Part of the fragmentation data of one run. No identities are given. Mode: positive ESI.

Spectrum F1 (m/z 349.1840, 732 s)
'349.182': 100
'347.291': 10
'347.246': 7
'332.784': 14
'328.752': 12
'328.251': 6
'311.238': 11
'310.219': 9
'309.223': 13
'308.265': 7
'292.265': 5
'279.898': 10
'275.236': 7
'182.942': 6
'169.101': 8
'135.080': 7

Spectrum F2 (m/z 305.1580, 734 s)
'305.156': 100
'303.215': 3
'299.267': 9
'287.234': 5
'265.122': 6
'258.124': 3
'252.227': 5
'238.911': 7
'235.060': 4
'218.978': 6
'208.065': 7
'204.082': 6
'191.136': 4
'184.886': 5
'175.111': 5
'137.130': 7
'91.051': 7

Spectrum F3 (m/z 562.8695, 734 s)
'562.871': 100
'560.515': 17
'560.415': 18
'559.428': 15
'551.880': 16
'531.441': 14
'479.214': 15
'439.140': 17
'383.297': 15
'358.141': 21
'323.201': 14
'288.852': 17
'285.136': 19
'263.243': 15
'262.923': 21
'249.884': 16
'242.152': 14
'226.955': 18
'199.123': 20
'196.114': 21
'177.115': 14
'117.086': 16

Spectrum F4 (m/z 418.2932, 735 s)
'418.292': 100
'416.274': 19
'414.161': 7
'378.183': 10
'377.166': 11
'376.660': 11
'371.122': 8
'367.662': 12
'365.147': 11
'331.211': 7
'329.330': 9
'323.176': 9
'303.146': 6
'290.216': 10
'285.880': 9
'267.216': 9
'237.934': 14
'227.176': 8
'221.139': 12
'214.851': 10
'150.026': 13
'147.112': 6

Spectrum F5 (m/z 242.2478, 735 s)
'242.248': 100
'240.199': 16
'226.175': 6
'203.139': 6
'169.031': 6
'138.087': 7
'120.088': 10
'117.061': 4
'96.090': 10

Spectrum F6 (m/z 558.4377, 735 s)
'558.435': 96
'556.488': 12
'556.097': 9
'541.448': 7
'511.288': 7
'500.345': 8
'487.333': 7
'457.095': 9
'422.899': 7
'307.085': 8
'305.159': 7
'301.184': 6
'267.106': 9
'266.270': 7
'257.267': 17
'256.263': 100
'241.190': 6
'192.954': 8
'159.078': 7
'124.010': 7
'109.102': 8
'102.092': 8

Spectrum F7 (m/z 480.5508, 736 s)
'480.546': 100
'477.325': 12
'463.332': 15
'442.133': 27
'441.133': 48
'440.129': 13
'439.129': 51
'438.115': 12
'437.175': 22
'419.297': 11
'309.923': 12
'295.025': 27
'283.187': 12
'275.844': 13
'257.932': 12
'249.063': 13
'240.276': 12
'191.112': 11
'186.132': 16
'145.099': 11
'133.061': 14
'116.053': 13

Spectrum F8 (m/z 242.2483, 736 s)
'242.248': 100
'240.236': 9
'240.195': 14
'240.091': 9
'224.230': 9
'203.138': 14
'189.166': 11
'181.153': 11
'167.065': 12
'160.063': 5
'133.965': 8
'128.108': 10
'97.062': 9

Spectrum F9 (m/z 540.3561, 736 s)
'540.356': 100
'538.353': 12
'537.639': 8
'537.604': 11
'537.333': 14
'534.123': 8
'518.210': 11
'497.424': 10
'492.832': 9
'426.870': 8
'336.921': 9
'299.305': 8
'283.268': 9
'273.249': 9
'256.266': 9
'213.087': 9
'201.105': 14
'200.950': 9
'194.930': 8
'184.879': 8
'132.986': 10
'95.048': 10

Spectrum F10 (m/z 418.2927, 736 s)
'418.291': 100
'415.410': 10
'401.358': 12
'389.266': 12
'379.267': 13
'375.054': 12
'372.811': 8
'367.654': 11
'358.235': 9
'357.248': 12
'351.207': 13
'293.174': 11
'277.990': 8
'270.885': 11
'226.951': 10
'224.147': 10
'223.147': 14
'184.078': 16
'181.161': 13
'180.049': 8
'173.117': 10
'127.079': 11

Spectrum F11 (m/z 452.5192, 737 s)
'452.515': 100
'450.399': 16
'450.312': 12
'447.352': 7
'437.332': 7
'410.278': 10
'401.789': 10
'383.157': 8
'383.001': 9
'382.919': 8
'381.324': 11
'298.342': 15
'290.281': 7
'287.160': 14
'284.210': 13
'281.165': 8
'258.911': 13
'216.930': 11
'203.105': 6
'177.054': 12
'163.132': 10
'128.952': 7

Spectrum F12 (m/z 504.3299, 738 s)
'504.326': 100
'502.309': 18
'500.972': 10
'442.864': 11
'388.261': 10
'332.940': 12
'332.185': 11
'330.168': 9
'305.175': 20
'237.127': 10
'236.132': 9
'218.110': 10
'209.114': 12
'208.128': 10
'191.125': 10
'190.124': 10
'162.124': 16
'148.955': 9
'135.001': 9
'129.987': 12
'107.048': 10
'98.059': 10

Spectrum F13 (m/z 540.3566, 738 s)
'540.355': 100
'538.584': 14
'538.522': 14
'538.328': 13
'537.612': 18
'537.509': 13
'523.383': 12
'506.381': 13
'496.936': 15
'496.767': 15
'475.321': 13
'322.346': 13
'311.290': 16
'282.281': 15
'275.927': 12
'253.264': 12
'211.058': 16
'197.137': 14
'186.096': 14
'184.887': 13
'171.112': 12
'109.098': 17

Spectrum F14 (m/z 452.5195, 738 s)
'452.518': 100
'450.312': 14
'449.324': 12
'430.805': 10
'427.240': 14
'401.829': 11
'337.272': 12
'329.099': 11
'296.009': 15
'285.200': 13
'282.267': 20
'269.221': 11
'250.910': 17
'228.272': 11
'179.102': 16
'171.096': 11
'169.103': 13
'161.112': 11
'146.067': 10
'134.994': 12
'134.043': 16
'123.119': 10

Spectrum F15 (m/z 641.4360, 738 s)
'641.433': 100
'639.294': 12
'638.318': 13
'620.590': 12
'606.505': 11
'588.341': 12
'541.304': 12
'506.901': 12
'504.328': 12
'484.184': 13
'468.061': 15
'425.296': 14
'355.111': 11
'336.293': 12
'311.298': 12
'308.058': 12
'283.284': 11
'264.263': 15
'261.119': 14
'254.060': 14
'214.956': 12
'173.084': 14

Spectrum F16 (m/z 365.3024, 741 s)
'365.302': 100
'363.287': 9
'363.244': 11
'334.151': 9
'330.216': 7
'327.237': 12
'325.226': 7
'323.255': 11
'323.205': 11
'321.129': 7
'301.216': 7
'269.221': 9
'242.862': 9
'185.069': 6
'184.071': 10
'175.148': 7
'168.997': 8
'164.929': 8
'138.947': 10
'136.118': 10
'124.990': 10
'121.102': 10

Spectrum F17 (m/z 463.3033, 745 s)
'463.304': 100
'461.319': 12
'460.296': 10
'430.277': 8
'422.265': 8
'422.056': 10
'419.299': 17
'416.802': 9
'396.893': 8
'394.929': 8
'351.178': 9
'347.094': 9
'340.188': 11
'330.907': 8
'270.984': 9
'265.268': 12
'263.989': 8
'226.954': 12
'223.088': 10
'219.137': 12
'197.064': 10
'123.117': 11

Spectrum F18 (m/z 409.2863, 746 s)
'409.284': 55
'399.837': 14
'335.265': 13
'296.184': 12
'282.278': 17
'278.180': 22
'265.276': 17
'264.266': 46
'241.162': 15
'222.110': 47
'216.918': 11
'207.141': 12
'185.069': 11
'184.072': 100
'176.108': 12
'175.962': 12
'149.116': 21
'149.094': 14
'134.999': 13
'121.101': 14
'119.083': 14
'106.027': 14

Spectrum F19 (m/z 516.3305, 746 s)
'516.327': 100
'512.351': 5
'508.556': 5
'475.314': 4
'473.385': 4
'456.315': 11
'430.290': 7
'404.204': 7
'376.695': 5
'344.186': 7
'291.160': 4
'272.105': 4
'248.129': 5
'220.137': 4
'204.085': 5
'203.126': 8
'202.124': 12
'193.123': 9
'175.113': 6
'150.062': 4
'147.047': 6
'133.071': 4

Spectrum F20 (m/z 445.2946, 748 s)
'445.298': 100
'442.437': 11
'442.157': 14
'427.335': 9
'426.821': 11
'426.330': 11
'424.361': 14
'399.785': 11
'389.227': 10
'332.828': 12
'319.253': 10
'318.101': 16
'250.126': 10
'243.026': 9
'226.948': 12
'216.921': 9
'200.074': 14
'181.052': 10
'167.142': 13
'159.975': 15
'138.059': 14
'118.051': 11

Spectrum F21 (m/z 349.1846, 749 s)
'349.182': 100
'347.298': 6
'347.254': 5
'347.194': 8
'347.042': 4
'346.898': 4
'330.237': 5
'328.745': 7
'327.224': 8
'311.233': 11
'309.853': 5
'309.216': 6
'306.277': 5
'288.744': 9
'272.245': 9
'271.230': 4
'264.264': 5
'199.157': 10
'149.023': 9
'97.990': 8

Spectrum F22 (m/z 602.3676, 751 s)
'602.363': 100
'600.575': 15
'600.492': 13
'599.678': 16
'599.468': 28
'567.934': 12
'542.352': 14
'490.242': 12
'482.327': 14
'431.234': 20
'403.209': 11
'326.314': 12
'323.240': 12
'310.186': 14
'292.147': 25
'274.147': 20
'257.137': 13
'246.151': 24
'242.958': 12
'172.113': 13
'161.062': 11
'145.099': 13

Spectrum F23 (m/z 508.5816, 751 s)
'508.581': 100
'506.568': 11
'506.467': 11
'506.363': 11
'491.680': 8
'482.434': 9
'464.533': 9
'463.817': 10
'428.352': 11
'412.131': 10
'397.230': 8
'364.770': 11
'327.966': 8
'322.361': 8
'302.194': 10
'283.238': 11
'281.135': 11
'272.253': 9
'270.309': 13
'169.044': 13
'168.932': 12
'107.085': 15

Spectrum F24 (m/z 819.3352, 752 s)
'816.681': 2
'815.706': 3
'638.588': 3
'443.127': 21
'442.134': 24
'441.131': 100
'440.136': 35
'439.132': 71
'384.060': 4
'286.031': 2
'285.025': 2
'234.040': 2
'184.073': 12
'173.120': 10
'172.115': 54
'141.145': 3
'140.144': 4
'117.056': 2
'116.053': 19

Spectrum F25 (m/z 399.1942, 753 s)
'399.192': 18
'378.009': 3
'233.190': 2
'185.076': 3
'184.073': 5
'174.110': 5
'173.119': 9
'172.116': 100
'147.115': 2
'116.053': 21

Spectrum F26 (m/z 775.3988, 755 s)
'773.647': 3
'773.582': 2
'772.611': 3
'633.638': 2
'494.564': 3
'433.239': 3
'402.192': 4
'401.188': 21
'400.194': 39
'399.193': 100
'396.428': 2
'370.786': 2
'271.971': 2
'213.113': 2
'204.085': 2
'185.075': 4
'184.074': 16
'174.113': 6
'173.119': 10
'172.115': 91
'117.055': 2
'116.053': 17

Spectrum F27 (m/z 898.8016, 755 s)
'834.649': 10
'833.644': 6
'809.089': 5
'793.557': 6
'765.745': 6
'608.891': 6
'588.193': 6
'559.524': 7
'524.598': 14
'523.598': 69
'522.599': 100
'522.279': 8
'520.576': 6
'519.313': 6
'457.385': 6
'422.920': 6
'332.912': 6
'331.204': 6
'309.083': 6
'262.927': 6
'226.963': 6
'200.950': 6

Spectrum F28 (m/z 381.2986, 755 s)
'381.299': 100
'379.280': 5
'376.985': 3
'376.228': 4
'347.206': 5
'341.203': 5
'288.913': 6
'264.274': 3
'249.139': 6
'244.167': 5
'235.054': 6
'201.004': 4
'186.081': 4
'184.985': 6
'184.074': 4
'175.949': 4
'173.113': 5
'148.080': 5
'137.129': 5
'118.060': 6
'116.051': 5
'105.080': 5

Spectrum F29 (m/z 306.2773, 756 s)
'306.277': 100
'304.297': 3
'295.017': 3
'289.235': 5
'275.065': 7
'273.256': 5
'273.019': 3
'256.104': 4
'206.080': 4
'204.086': 5
'190.051': 7
'179.182': 4
'135.113': 4

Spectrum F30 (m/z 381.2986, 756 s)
'381.296': 100
'379.293': 5
'379.190': 4
'371.310': 5
'342.254': 5
'341.188': 7
'339.194': 5
'338.788': 5
'323.022': 4
'297.181': 5
'279.200': 4
'264.268': 5
'253.189': 4
'242.918': 4
'237.155': 6
'221.228': 6
'203.143': 8
'184.075': 6
'158.962': 6
'109.102': 6
'107.968': 7
'105.111': 5

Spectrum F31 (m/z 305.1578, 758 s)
'305.157': 100
'289.136': 5
'238.960': 5
'204.082': 7
'200.840': 2
'191.186': 5
'177.163': 6
'164.150': 4

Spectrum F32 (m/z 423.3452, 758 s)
'423.346': 100
'421.350': 8
'421.235': 8
'420.280': 6
'409.719': 9
'407.325': 6
'402.831': 6
'380.206': 7
'338.213': 8
'308.901': 5
'282.277': 7
'278.243': 5
'268.307': 5
'255.932': 6
'230.246': 7
'226.948': 9
'220.938': 9
'172.213': 12
'165.116': 12
'138.134': 8
'135.078': 7
'107.088': 10

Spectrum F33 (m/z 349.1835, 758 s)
'349.184': 100
'347.291': 8
'347.261': 6
'311.232': 5
'310.225': 8
'309.227': 5
'307.273': 8
'306.277': 16
'301.876': 7
'289.170': 6
'264.303': 9
'264.271': 7
'189.024': 7
'184.071': 10
'167.998': 9
'124.999': 8
'121.109': 9
'109.100': 8

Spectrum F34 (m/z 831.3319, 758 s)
'829.673': 6
'725.555': 4
'652.604': 13
'651.572': 4
'650.585': 14
'455.120': 7
'442.137': 6
'441.131': 43
'440.137': 29
'439.132': 100
'438.502': 4
'415.188': 4
'382.071': 4
'285.028': 5
'234.040': 5
'226.946': 8
'184.072': 22
'173.116': 7
'172.116': 48
'146.983': 5
'117.056': 5
'116.055': 6

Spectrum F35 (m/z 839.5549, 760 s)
'837.686': 10
'837.610': 10
'836.665': 13
'835.660': 18
'781.620': 9
'776.589': 11
'653.615': 14
'652.586': 10
'449.354': 11
'448.357': 36
'448.034': 8
'447.354': 100
'417.187': 13
'416.189': 17
'415.186': 100
'264.265': 8
'226.951': 9
'184.072': 39
'172.115': 44
'166.088': 9
'165.134': 8
'116.053': 26

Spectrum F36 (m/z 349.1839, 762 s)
'349.181': 100
'347.165': 5
'346.942': 4
'343.286': 7
'338.135': 4
'335.298': 5
'333.289': 6
'332.309': 7
'329.250': 4
'311.235': 9
'309.286': 8
'297.902': 7
'280.928': 5
'265.278': 7
'264.267': 26
'184.073': 59
'179.102': 5
'172.987': 6
'166.066': 5
'134.999': 6
'125.001': 7
'109.098': 7

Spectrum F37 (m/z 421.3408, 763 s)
'421.339': 100
'404.374': 6
'400.083': 14
'399.797': 6
'389.242': 5
'388.254': 5
'384.131': 6
'382.076': 18
'371.770': 6
'371.249': 5
'321.218': 5
'282.275': 5
'257.980': 6
'254.955': 6
'254.249': 14
'241.994': 5
'226.951': 6
'184.077': 7
'172.112': 8
'162.945': 5
'155.082': 5
'116.053': 7

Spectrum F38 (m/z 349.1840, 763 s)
'349.181': 100
'347.153': 4
'343.291': 6
'331.182': 3
'329.279': 6
'311.227': 4
'305.249': 5
'289.177': 3
'265.962': 5
'265.275': 5
'264.267': 33
'239.240': 4
'189.166': 3
'184.074': 27
'175.155': 3
'166.982': 4
'166.061': 5
'126.899': 5
'125.000': 14
'123.112': 4
'98.986': 7
'96.083': 5

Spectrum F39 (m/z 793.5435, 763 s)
'791.602': 20
'790.634': 34
'727.555': 15
'726.560': 38
'725.555': 67
'669.498': 15
'667.472': 18
'666.481': 40
'543.491': 30
'542.489': 72
'502.502': 18
'495.564': 16
'447.159': 15
'421.336': 27
'405.219': 14
'341.113': 16
'301.212': 15
'252.885': 14
'186.075': 15
'185.074': 24
'184.073': 100
'146.979': 37

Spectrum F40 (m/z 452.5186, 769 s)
'452.518': 100
'450.400': 33
'450.312': 17
'440.271': 9
'439.804': 12
'431.318': 15
'430.281': 11
'412.281': 8
'409.284': 10
'397.266': 10
'385.236': 10
'383.305': 13
'353.250': 9
'265.174': 9
'256.295': 12
'243.290': 11
'242.288': 10
'226.948': 10
'184.890': 12
'173.131': 12
'139.036': 10
'100.110': 13

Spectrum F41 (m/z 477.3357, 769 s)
'477.331': 100
'475.403': 11
'475.319': 38
'475.227': 11
'474.811': 10
'474.403': 8
'461.313': 9
'439.391': 8
'439.142': 16
'415.288': 8
'376.347': 8
'352.891': 11
'338.344': 10
'270.982': 9
'270.116': 9
'234.222': 11
'199.140': 10
'194.084': 11
'174.075': 9
'173.081': 12
'172.113': 8
'105.070': 8

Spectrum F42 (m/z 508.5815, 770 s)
'508.580': 100
'475.323': 5
'471.093': 5
'465.339': 8
'464.494': 5
'445.788': 5
'428.269': 6
'426.315': 7
'383.329': 5
'374.057': 8
'372.811': 7
'371.276': 7
'370.808': 5
'279.908': 6
'270.320': 7
'262.139': 6
'245.087': 6
'224.103': 5
'198.859': 5
'184.074': 7
'172.121': 7
'151.039': 7

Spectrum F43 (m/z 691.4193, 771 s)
'691.416': 100
'689.519': 13
'689.302': 7
'688.504': 7
'675.650': 9
'666.466': 9
'657.426': 8
'595.197': 7
'517.101': 7
'489.890': 7
'485.789': 7
'378.338': 8
'338.095': 6
'255.165': 8
'238.930': 8
'226.954': 12
'200.948': 6
'184.078': 10
'173.078': 7
'158.966': 7
'144.076': 9
'116.049': 7

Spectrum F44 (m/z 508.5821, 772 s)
'508.580': 100
'506.353': 5
'490.330': 6
'489.370': 6
'488.939': 6
'476.790': 5
'471.119': 5
'469.345': 5
'469.112': 5
'465.374': 5
'444.382': 6
'421.255': 5
'373.222': 6
'338.278': 5
'312.321': 6
'311.931': 5
'304.968': 6
'286.311': 5
'270.319': 5
'257.303': 5
'216.122': 6
'148.121': 5

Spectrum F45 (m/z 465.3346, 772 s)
'465.331': 100
'463.410': 6
'463.348': 6
'463.261': 7
'462.407': 7
'448.393': 6
'425.309': 6
'423.210': 6
'405.339': 6
'394.886': 6
'309.997': 7
'284.160': 6
'244.291': 6
'242.285': 6
'226.085': 8
'225.078': 7
'216.924': 7
'215.134': 6
'210.085': 8
'202.213': 6
'190.927': 6
'131.996': 7

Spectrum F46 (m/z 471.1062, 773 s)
'471.105': 100
'469.452': 18
'468.547': 8
'468.311': 5
'460.215': 5
'411.784': 7
'407.253': 6
'322.315': 6
'271.119': 7
'270.023': 6
'247.164': 5
'227.182': 8
'214.047': 6
'208.071': 6
'201.947': 8
'200.951': 17
'184.071': 5
'173.120': 6
'172.115': 21
'145.109': 6
'128.138': 6
'116.052': 30

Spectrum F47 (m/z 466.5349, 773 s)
'466.533': 100
'464.424': 19
'464.347': 5
'435.890': 5
'333.857': 6
'315.028': 5
'286.042': 6
'266.095': 6
'251.173': 6
'236.249': 5
'225.078': 12
'223.055': 6
'205.036': 7
'191.145': 8
'189.057': 5
'184.071': 5
'182.087': 9
'172.116': 5
'168.995': 6
'135.004': 6
'116.053': 7
'109.098': 5

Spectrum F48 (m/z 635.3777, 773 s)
'635.375': 100
'633.609': 13
'633.429': 22
'632.420': 14
'620.586': 14
'597.498': 11
'575.359': 11
'515.361': 11
'499.367': 12
'430.914': 17
'362.925': 13
'337.265': 11
'271.161': 12
'269.099': 15
'264.263': 18
'251.092': 14
'233.082': 15
'226.950': 19
'205.083': 14
'187.071': 17
'177.095': 12
'117.072': 14

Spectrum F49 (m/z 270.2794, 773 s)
'270.278': 100
'268.200': 10
'224.016': 11
'223.130': 9
'217.197': 15
'213.167': 13
'175.150': 12
'174.122': 9
'172.035': 10
'169.096': 11
'159.118': 23
'157.104': 28
'156.087': 14
'149.130': 18
'146.101': 16
'145.101': 14
'134.999': 13
'117.072': 17
'116.945': 20

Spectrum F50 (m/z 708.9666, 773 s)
'708.964': 32
'707.268': 10
'706.585': 17
'705.587': 39
'661.316': 10
'608.399': 10
'565.554': 12
'565.490': 9
'564.557': 12
'479.323': 10
'396.442': 10
'387.157': 10
'376.259': 10
'365.158': 10
'236.947': 10
'187.078': 12
'186.077': 9
'185.076': 23
'184.073': 100
'172.116': 10
'150.127': 10
'138.980': 11

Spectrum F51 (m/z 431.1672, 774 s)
'431.164': 98
'245.089': 5
'229.070': 10
'228.080': 16
'227.077': 100
'226.950': 3
'172.115': 37
'116.053': 9

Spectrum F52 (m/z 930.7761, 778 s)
'736.566': 3
'725.562': 4
'667.494': 4
'666.488': 7
'620.432': 3
'543.501': 4
'542.495': 4
'524.612': 13
'523.604': 38
'522.600': 100
'521.088': 4
'520.087': 4
'517.089': 9
'475.401': 3
'409.224': 4
'409.188': 5
'404.930': 4
'318.879': 3
'271.324': 3
'173.117': 3
'172.119': 12
'111.043': 4

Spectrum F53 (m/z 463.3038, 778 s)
'463.301': 100
'461.447': 2
'461.341': 5
'460.299': 2
'443.354': 2
'423.319': 3
'422.367': 2
'421.362': 2
'405.339': 2
'351.180': 3
'308.240': 2
'295.290': 2
'270.313': 2
'242.285': 3
'240.270': 5
'240.029': 2
'239.053': 2
'226.948': 2
'200.951': 2
'166.081': 2
'158.103': 2
'109.100': 2

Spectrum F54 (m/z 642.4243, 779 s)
'642.423': 100
'640.401': 25
'639.899': 10
'639.396': 11
'621.581': 11
'616.861': 11
'608.374': 14
'599.480': 10
'477.403': 12
'463.307': 10
'372.807': 10
'368.115': 14
'354.160': 10
'341.305': 10
'340.353': 15
'265.245': 13
'239.971': 11
'226.946': 20
'194.933': 9
'172.116': 10
'150.123': 10
'135.006': 13

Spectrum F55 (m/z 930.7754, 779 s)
'840.234': 15
'834.665': 16
'667.478': 23
'666.485': 17
'620.906': 16
'524.605': 24
'524.217': 15
'523.604': 32
'522.594': 100
'518.085': 16
'517.085': 22
'515.098': 15
'506.238': 19
'494.564': 30
'473.121': 19
'471.103': 18
'437.191': 16
'409.179': 30
'339.146': 15
'279.143': 15
'217.106': 22
'172.119': 32

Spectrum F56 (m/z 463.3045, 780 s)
'463.303': 100
'461.340': 16
'460.330': 4
'456.763': 7
'421.268': 4
'415.228': 5
'395.281': 4
'394.917': 5
'367.287': 4
'351.170': 4
'311.836': 5
'297.260': 4
'285.143': 5
'273.256': 5
'258.910': 5
'242.286': 14
'226.951': 4
'200.956': 4
'159.115': 5
'148.987': 5
'141.052': 4
'116.070': 5

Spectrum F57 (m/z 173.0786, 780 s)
'173.078': 100
'160.103': 11
'159.100': 13
'146.084': 7
'134.096': 9
'126.089': 5

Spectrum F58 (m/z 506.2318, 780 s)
'506.230': 100
'504.443': 47
'504.353': 11
'503.428': 9
'503.328': 10
'500.434': 14
'436.978': 9
'381.305': 9
'378.079': 8
'350.313': 10
'311.340': 8
'304.135': 8
'282.281': 8
'281.093': 9
'279.219': 8
'270.316': 9
'256.299': 17
'218.160': 10
'172.990': 18
'155.067': 9
'146.985': 8
'116.049': 14

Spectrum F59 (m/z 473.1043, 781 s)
'473.103': 88
'471.378': 4
'471.105': 100
'458.364': 4
'432.994': 4
'404.911': 5
'383.325': 4
'357.994': 4
'286.035': 8
'255.983': 4
'226.948': 4
'218.070': 4
'197.982': 4
'185.150': 4
'174.109': 5
'173.118': 10
'172.115': 36
'135.000': 6
'128.142': 4
'125.092': 4
'118.048': 4
'116.052': 16

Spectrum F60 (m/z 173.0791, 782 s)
'173.079': 100
'160.098': 10
'159.094': 9
'146.096': 8
'105.939': 10

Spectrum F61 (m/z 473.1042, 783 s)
'473.099': 92
'471.381': 11
'471.283': 18
'471.106': 100
'470.472': 15
'467.544': 13
'328.237': 11
'288.030': 21
'268.026': 18
'241.972': 12
'241.193': 12
'200.956': 11
'175.147': 13
'174.115': 11
'173.120': 14
'173.096': 14
'172.115': 36
'128.142': 11
'125.128': 12
'125.056': 12
'116.050': 21
'109.098': 11

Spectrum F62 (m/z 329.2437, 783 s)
'329.243': 100
'327.354': 11
'327.226': 9
'327.199': 6
'327.174': 8
'309.307': 8
'304.294': 7
'292.030': 6
'290.878': 9
'289.248': 6
'288.281': 8
'287.288': 6
'286.283': 15
'285.294': 7
'268.268': 17
'261.127': 7
'215.181': 10
'177.128': 9
'168.989': 7
'133.103': 10
'119.087': 10
'107.081': 8

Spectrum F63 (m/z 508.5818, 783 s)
'508.580': 100
'507.073': 5
'506.464': 18
'506.382': 5
'506.348': 5
'506.231': 8
'506.076': 14
'504.462': 5
'469.357': 7
'467.334': 4
'467.282': 5
'465.335': 4
'312.296': 5
'311.302': 6
'245.206': 6
'226.954': 6
'174.110': 31
'173.119': 28
'172.115': 54
'119.054': 4
'118.051': 4
'116.054': 14

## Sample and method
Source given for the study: mixed oral bacterial isolates
Instrument: maXis
Run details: material: biofilm extract
Data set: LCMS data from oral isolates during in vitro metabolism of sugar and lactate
